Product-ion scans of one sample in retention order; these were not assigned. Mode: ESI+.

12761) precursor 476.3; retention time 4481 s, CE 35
243.3 4
261.3 5
335.3 81
415.2 12
457.7 6
458.3 100

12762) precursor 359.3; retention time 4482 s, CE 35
108.8 5
247.2 6
251.1 9
265.2 9
271.0 6
323.3 5
341.3 100

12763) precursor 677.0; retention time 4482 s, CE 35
429.5 66
471.2 73
503.2 60
542.3 85
575.9 98
630.6 55
631.8 100
645.5 69
658.3 96
659.3 69

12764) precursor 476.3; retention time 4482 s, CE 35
261.2 3
271.2 3
335.3 10
336.4 60
403.2 4
415.6 5
416.4 7
459.2 100

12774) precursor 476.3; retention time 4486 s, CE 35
243.2 3
261.2 4
335.3 81
415.3 11
458.2 100

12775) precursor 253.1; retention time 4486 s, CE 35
129.9 16
150.9 73
152.0 100
176.0 11
206.1 17
218.1 23
226.1 26
236.1 57
239.1 28
253.1 26

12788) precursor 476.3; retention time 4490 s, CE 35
244.2 4
255.0 3
261.2 3
262.2 3
335.2 18
336.2 78
416.3 9
458.4 19
459.3 100

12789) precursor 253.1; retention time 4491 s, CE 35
129.0 16
150.9 100
151.9 79
170.1 13
206.0 23
218.0 22
226.2 15
236.0 73
239.0 21
253.2 14

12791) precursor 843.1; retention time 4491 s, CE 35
417.1 40
419.3 55
504.3 27
650.6 64
712.3 55
738.4 28
781.3 45
799.3 48
816.0 42
824.8 100

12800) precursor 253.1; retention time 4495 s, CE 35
151.0 100
151.9 89
176.1 14
198.1 14
206.0 16
218.0 19
226.1 17
236.1 64
239.1 37
253.2 48

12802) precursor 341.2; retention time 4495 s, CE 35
307.2 4
325.2 100

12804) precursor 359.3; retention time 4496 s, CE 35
245.2 4
251.2 9
265.3 6
271.1 3
323.3 5
341.2 100

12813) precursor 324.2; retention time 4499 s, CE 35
268.1 100

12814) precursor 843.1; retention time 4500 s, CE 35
397.9 19
480.4 17
494.8 29
577.4 17
670.6 20
752.4 100
797.4 20
801.7 23
824.6 19
825.4 34

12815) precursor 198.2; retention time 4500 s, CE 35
69.0 39
80.9 50
83.0 90
93.0 36
95.0 52
97.0 100
99.9 33
107.0 68
114.0 31
121.0 55

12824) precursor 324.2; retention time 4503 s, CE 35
212.1 3
268.2 100

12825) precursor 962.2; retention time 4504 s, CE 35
287.3 100
345.3 36
371.2 41
617.5 51
800.5 42
853.9 39
864.5 54
874.7 36
885.9 34
925.4 41

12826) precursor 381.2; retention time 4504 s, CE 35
345.1 4
363.2 100
364.3 8

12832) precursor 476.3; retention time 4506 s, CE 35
261.2 6
335.4 77
415.3 10
433.2 4
458.2 100
459.2 4

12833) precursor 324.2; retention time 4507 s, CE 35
268.2 100

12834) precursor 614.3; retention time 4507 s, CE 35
185.1 19
271.3 22
326.2 13
361.1 10
440.3 11
518.9 24
578.0 11
582.5 20
596.2 100
597.5 11

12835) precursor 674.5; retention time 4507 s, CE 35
237.1 29
327.4 37
350.4 28
371.1 30
578.2 31
593.1 28
639.4 51
656.1 89
656.7 100
657.5 38

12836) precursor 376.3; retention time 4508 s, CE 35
285.6 16
316.3 16
317.0 15
319.1 20
320.3 16
326.9 20
334.7 17
341.2 99
358.3 54
359.2 100

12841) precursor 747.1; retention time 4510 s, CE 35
411.4 51
472.0 22
518.3 27
606.9 27
668.4 42
686.6 25
699.1 31
703.0 31
728.3 100
737.5 32

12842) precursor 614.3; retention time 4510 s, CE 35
224.7 26
333.3 26
392.0 23
444.5 47
492.6 30
518.1 54
557.8 25
561.2 26
581.5 40
596.1 100

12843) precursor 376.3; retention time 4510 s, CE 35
155.0 13
160.1 7
249.1 10
292.4 11
295.4 8
340.7 18
341.4 13
348.4 8
358.5 100
359.4 42

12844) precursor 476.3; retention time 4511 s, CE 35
243.2 4
253.0 4
271.1 3
335.4 83
398.5 6
415.4 4
454.4 4
457.0 4
458.2 100
459.4 14

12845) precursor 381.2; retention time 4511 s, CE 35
209.2 6
293.2 8
323.0 9
329.1 4
339.9 8
345.2 4
346.3 8
353.3 6
363.2 100
364.2 9

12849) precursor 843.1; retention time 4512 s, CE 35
338.0 55
426.5 70
493.2 62
551.7 55
707.6 49
711.3 100
712.2 71
737.4 69
778.3 52
806.9 71

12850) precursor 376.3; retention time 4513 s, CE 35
112.9 13
237.2 14
255.0 17
298.3 13
332.2 13
340.6 14
341.3 74
348.1 16
358.2 58
359.2 100

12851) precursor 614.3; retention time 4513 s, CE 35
441.6 49
511.1 100
521.4 54
533.4 44
553.6 50
568.4 84
572.9 63
579.3 70
593.6 97
596.7 69

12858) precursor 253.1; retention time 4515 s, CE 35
150.9 81
152.0 100
176.1 11
180.1 12
206.0 13
208.0 12
217.9 17
226.1 39
236.0 63
239.1 16

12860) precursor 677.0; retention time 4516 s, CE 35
239.1 32
309.3 30
325.3 31
563.3 28
582.3 43
596.5 33
627.6 27
632.6 38
640.9 26
659.4 100

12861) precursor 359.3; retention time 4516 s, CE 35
123.0 5
211.1 6
247.3 3
251.2 7
265.3 6
271.1 3
323.2 6
341.2 100

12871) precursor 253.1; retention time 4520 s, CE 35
151.1 100
152.0 89
176.0 16
206.0 29
207.9 14
218.1 26
226.1 23
235.9 59
239.2 40
253.1 28

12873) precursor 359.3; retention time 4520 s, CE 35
247.2 3
251.2 5
255.2 3
265.3 10
285.1 3
313.2 3
323.2 10
337.9 3
341.2 100
342.2 5

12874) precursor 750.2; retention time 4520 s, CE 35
305.2 41
388.2 33
460.9 32
492.7 39
526.6 32
543.1 39
604.4 53
675.5 42
693.6 57
732.3 100

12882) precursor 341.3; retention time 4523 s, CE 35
307.2 3
325.2 100

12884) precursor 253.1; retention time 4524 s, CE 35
145.9 10
150.9 78
152.0 99
206.0 30
208.1 19
218.0 14
226.0 12
236.1 100
239.1 42
240.0 17

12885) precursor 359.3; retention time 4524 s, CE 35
251.2 9
255.2 3
269.1 3
271.1 4
299.3 4
323.3 9
341.2 100
342.2 5

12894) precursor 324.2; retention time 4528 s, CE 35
212.1 3
268.1 100

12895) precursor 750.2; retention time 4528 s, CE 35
227.1 70
249.1 60
267.3 64
395.4 62
502.5 43
562.3 82
617.4 47
647.5 51
677.4 55
713.9 100

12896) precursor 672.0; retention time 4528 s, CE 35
310.9 33
431.2 53
467.1 40
567.5 92
579.7 61
635.5 51
653.3 58
654.2 100
655.4 34
659.7 36

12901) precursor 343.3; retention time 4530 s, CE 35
307.3 3
325.2 100

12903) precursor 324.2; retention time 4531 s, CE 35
212.0 3
268.1 100

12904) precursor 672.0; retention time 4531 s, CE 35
419.2 57
467.1 56
532.9 63
560.9 78
567.4 100
570.6 56
597.3 74
625.6 61
653.1 79
653.8 74

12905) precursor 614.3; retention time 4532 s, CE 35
204.9 27
368.3 28
480.4 29
506.9 47
567.9 57
596.4 100
597.4 35
602.2 34
603.8 35
605.3 30

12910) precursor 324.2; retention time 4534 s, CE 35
212.0 4
268.1 100

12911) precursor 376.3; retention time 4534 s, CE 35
112.9 10
155.0 10
241.1 11
255.2 6
266.5 6
313.2 7
327.1 8
341.0 25
358.1 39
359.1 100

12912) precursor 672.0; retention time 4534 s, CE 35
255.1 33
468.9 39
486.6 43
523.5 37
570.5 59
571.6 48
592.2 38
597.5 48
653.3 69
654.6 100

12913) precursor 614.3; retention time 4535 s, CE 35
300.2 69
399.5 77
414.1 67
455.3 93
539.6 84
568.2 100
584.4 67
595.5 78
605.0 88
607.2 83

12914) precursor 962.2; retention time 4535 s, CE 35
441.4 66
452.4 20
477.1 33
481.5 26
531.4 21
561.3 21
799.4 100
824.1 80
860.7 47
927.8 52

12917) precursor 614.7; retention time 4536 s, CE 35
293.2 33
311.2 26
316.7 40
541.1 30
551.2 43
565.2 30
569.4 24
585.7 46
597.3 100
605.5 25

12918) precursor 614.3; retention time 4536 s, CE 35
265.2 39
352.3 58
464.3 30
466.7 41
501.9 39
519.1 59
554.4 69
584.6 77
590.9 58
596.3 100

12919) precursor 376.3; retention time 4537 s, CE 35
255.1 8
278.4 7
299.3 6
307.1 9
329.9 8
341.3 54
348.1 7
358.1 31
359.2 100
362.8 7

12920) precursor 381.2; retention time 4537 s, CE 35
267.2 3
323.1 5
363.2 100
364.4 5

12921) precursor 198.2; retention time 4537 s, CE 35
68.9 43
80.9 50
82.9 95
92.9 48
95.0 53
97.0 100
106.9 44
111.0 45
114.0 37
120.9 44

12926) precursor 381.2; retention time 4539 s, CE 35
293.2 4
319.2 3
321.2 5
363.3 100
364.4 3

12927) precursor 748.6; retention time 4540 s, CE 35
269.2 58
286.0 56
415.2 64
533.3 69
643.8 55
664.7 100
680.1 58
701.7 71
703.1 54
718.6 87

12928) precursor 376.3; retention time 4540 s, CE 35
237.4 6
279.0 5
297.0 7
327.4 9
330.1 6
340.7 11
341.4 36
347.8 5
358.1 15
359.1 100

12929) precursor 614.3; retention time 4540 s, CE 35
352.3 42
374.5 31
381.2 28
447.1 31
455.0 30
509.6 35
565.2 51
568.3 31
578.4 52
596.5 100

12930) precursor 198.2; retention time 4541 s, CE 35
68.9 40
80.9 51
82.9 91
92.9 40
94.9 61
97.0 100
106.9 50
110.9 42
121.0 54
180.1 47

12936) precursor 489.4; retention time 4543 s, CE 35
211.1 18
267.3 19
327.1 17
361.4 19
388.2 32
401.1 18
415.1 24
429.3 71
443.5 23
471.2 100

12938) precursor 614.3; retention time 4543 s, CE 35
229.1 36
293.2 53
344.0 33
389.1 51
439.9 36
538.1 36
539.3 38
567.9 53
578.8 73
596.2 100

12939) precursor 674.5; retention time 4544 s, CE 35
441.3 35
459.5 38
495.2 52
561.6 48
628.0 50
638.6 36
639.4 51
646.7 39
656.0 100
657.0 72

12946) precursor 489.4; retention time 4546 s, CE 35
156.0 42
283.3 100
375.2 59
401.3 55
403.4 43
415.5 75
445.4 46
453.8 45
456.7 63
471.3 80

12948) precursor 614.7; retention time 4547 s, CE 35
207.3 48
271.1 43
326.4 74
515.6 47
573.8 36
579.2 53
596.2 80
597.4 100
601.1 39
614.8 39

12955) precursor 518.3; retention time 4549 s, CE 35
184.0 100
271.2 7
500.3 64

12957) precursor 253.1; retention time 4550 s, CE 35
150.9 100
152.0 77
172.2 10
206.1 32
208.1 13
218.0 24
226.1 29
236.1 92
239.2 22
253.1 36

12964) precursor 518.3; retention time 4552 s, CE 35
184.1 100
500.4 57

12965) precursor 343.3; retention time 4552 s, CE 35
325.2 100

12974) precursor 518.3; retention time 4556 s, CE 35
184.0 100
500.5 62

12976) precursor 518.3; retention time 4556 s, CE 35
184.0 100
185.0 19
271.1 19
500.5 24
501.4 66

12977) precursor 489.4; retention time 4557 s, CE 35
335.3 28
409.6 40
415.8 43
430.4 37
433.8 27
454.5 92
455.3 34
465.0 28
472.5 100
473.5 58

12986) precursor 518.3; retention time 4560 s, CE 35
184.0 100
185.0 19
271.0 14
500.4 13
501.4 66

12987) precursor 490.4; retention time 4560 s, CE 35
197.0 58
279.0 85
377.2 62
383.1 79
387.1 44
427.1 60
430.3 100
454.4 66
472.3 94
472.9 42

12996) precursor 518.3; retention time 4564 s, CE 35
184.0 100
185.0 23
271.1 14
500.6 17
501.4 63

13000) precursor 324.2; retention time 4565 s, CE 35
212.0 3
268.2 100

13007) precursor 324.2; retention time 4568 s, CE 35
268.2 100

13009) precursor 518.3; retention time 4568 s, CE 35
184.0 89
185.0 48
186.0 29
271.1 10
272.1 24
500.7 6
501.8 11
502.4 100
503.2 3

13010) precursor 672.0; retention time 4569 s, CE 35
369.0 59
467.4 72
525.4 92
568.4 69
570.8 75
584.3 100
597.6 79
625.4 66
654.4 98
659.1 59

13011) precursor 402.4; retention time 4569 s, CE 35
283.3 100

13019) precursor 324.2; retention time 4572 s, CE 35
212.0 3
268.1 100

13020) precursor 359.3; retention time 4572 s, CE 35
197.0 5
245.2 4
247.2 4
251.4 9
265.4 8
271.2 4
278.5 4
313.2 3
323.3 9
341.2 100

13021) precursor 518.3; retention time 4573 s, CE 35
184.0 78
185.0 34
186.1 29
271.1 16
272.1 21
350.4 4
446.1 4
476.3 4
502.3 100
503.2 4

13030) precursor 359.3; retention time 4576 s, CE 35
251.1 11
265.2 6
323.1 6
341.2 100
342.1 5

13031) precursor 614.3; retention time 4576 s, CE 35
295.0 36
379.4 34
485.1 59
512.4 35
556.4 100
564.2 55
570.4 36
579.4 58
595.3 42
597.1 94

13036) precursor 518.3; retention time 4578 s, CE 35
184.0 100
500.4 57

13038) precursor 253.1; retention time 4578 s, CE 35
151.0 82
152.0 73
175.9 21
206.1 32
208.1 16
218.1 34
226.1 16
236.0 100
239.1 20
253.0 18

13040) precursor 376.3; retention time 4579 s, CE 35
316.5 20
334.7 27
341.3 55
346.5 21
347.9 22
353.1 18
358.3 79
359.2 100
366.5 22
368.0 15

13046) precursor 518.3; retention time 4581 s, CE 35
184.1 100
500.4 55

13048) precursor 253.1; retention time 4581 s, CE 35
151.0 52
152.0 58
153.0 14
174.2 12
194.1 12
206.1 43
218.1 40
226.1 28
236.1 100
239.0 16

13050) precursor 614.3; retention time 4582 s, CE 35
267.0 90
341.3 46
454.6 77
525.4 61
537.6 80
578.1 50
582.3 52
595.6 61
596.5 100
597.2 46

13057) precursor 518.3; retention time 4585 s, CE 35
184.0 100
500.4 70

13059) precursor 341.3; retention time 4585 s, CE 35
307.2 4
325.2 100

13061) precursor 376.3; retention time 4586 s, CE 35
169.0 10
255.1 17
316.4 24
327.1 13
340.2 16
341.2 58
345.0 10
358.3 32
359.1 100
367.2 11

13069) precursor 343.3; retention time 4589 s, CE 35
307.3 4
325.2 100

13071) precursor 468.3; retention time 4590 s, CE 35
184.0 34
450.4 100

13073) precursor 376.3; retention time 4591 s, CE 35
191.2 17
314.0 8
316.3 9
320.2 10
331.3 13
341.2 51
344.9 13
355.4 11
358.3 51
359.2 100

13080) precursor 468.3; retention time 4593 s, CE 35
184.1 38
450.4 100

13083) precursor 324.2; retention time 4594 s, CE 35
268.1 100

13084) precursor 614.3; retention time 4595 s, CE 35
484.4 43
487.1 40
555.4 100
556.2 71
568.6 40
570.2 62
572.2 53
595.3 69
596.2 69
597.4 59

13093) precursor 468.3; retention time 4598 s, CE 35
184.0 33
450.3 100

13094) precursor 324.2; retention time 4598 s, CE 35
212.0 4
268.2 100

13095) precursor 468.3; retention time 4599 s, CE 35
184.0 26
184.9 9
409.3 4
450.4 7
451.3 100

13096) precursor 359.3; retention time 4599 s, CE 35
120.9 3
251.2 15
264.7 4
265.5 4
341.2 100

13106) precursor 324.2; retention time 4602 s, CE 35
212.1 3
268.2 100

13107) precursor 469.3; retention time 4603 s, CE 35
184.0 29
185.1 10
450.3 23
451.4 100

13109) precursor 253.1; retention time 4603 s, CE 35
150.9 74
151.9 63
176.0 23
205.9 36
208.1 31
225.9 48
236.1 100
237.2 15
239.1 31
253.1 12

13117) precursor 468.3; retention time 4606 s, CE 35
184.0 28
185.0 9
450.3 8
451.3 100

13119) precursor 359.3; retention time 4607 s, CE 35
135.0 3
247.3 7
251.3 13
265.3 9
271.1 6
313.2 4
315.2 4
323.1 13
341.2 100

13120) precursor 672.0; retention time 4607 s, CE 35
383.3 53
597.6 42
607.5 70
613.3 79
625.8 65
635.6 78
641.3 100
649.3 73
653.2 54
654.9 64

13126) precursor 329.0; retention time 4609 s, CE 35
98.8 7
174.9 25
176.9 9
250.8 52
252.9 100
282.2 6
287.9 9
297.3 4
310.2 59
311.2 20

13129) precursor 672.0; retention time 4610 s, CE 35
283.5 43
399.1 47
447.1 36
561.1 38
577.8 41
581.9 39
626.4 46
636.2 87
653.2 100
654.3 56

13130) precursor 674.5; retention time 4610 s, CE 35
323.1 36
383.7 48
526.3 73
572.2 46
630.0 35
634.3 100
639.0 73
652.8 40
656.4 83
657.3 70

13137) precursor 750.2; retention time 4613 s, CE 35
287.3 60
380.6 68
381.4 76
411.0 67
497.3 75
520.1 68
714.0 68
721.5 100
727.8 60
731.5 90

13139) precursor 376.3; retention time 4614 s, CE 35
165.0 16
180.8 13
248.4 16
330.3 12
334.7 16
341.2 77
357.9 47
358.8 100
359.5 30
367.1 13

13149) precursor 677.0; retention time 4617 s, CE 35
385.6 33
465.4 63
490.3 31
495.3 31
515.3 37
591.5 36
631.2 63
638.2 35
649.1 45
658.3 100

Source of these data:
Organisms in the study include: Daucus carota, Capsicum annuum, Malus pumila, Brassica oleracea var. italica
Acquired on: LTQ-FT (Thermo Fisher Scientific)
This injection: isolate: KDRI2022_SE62_KP015; organism: Fragaria x ananassa; tissue: fruit
Dataset: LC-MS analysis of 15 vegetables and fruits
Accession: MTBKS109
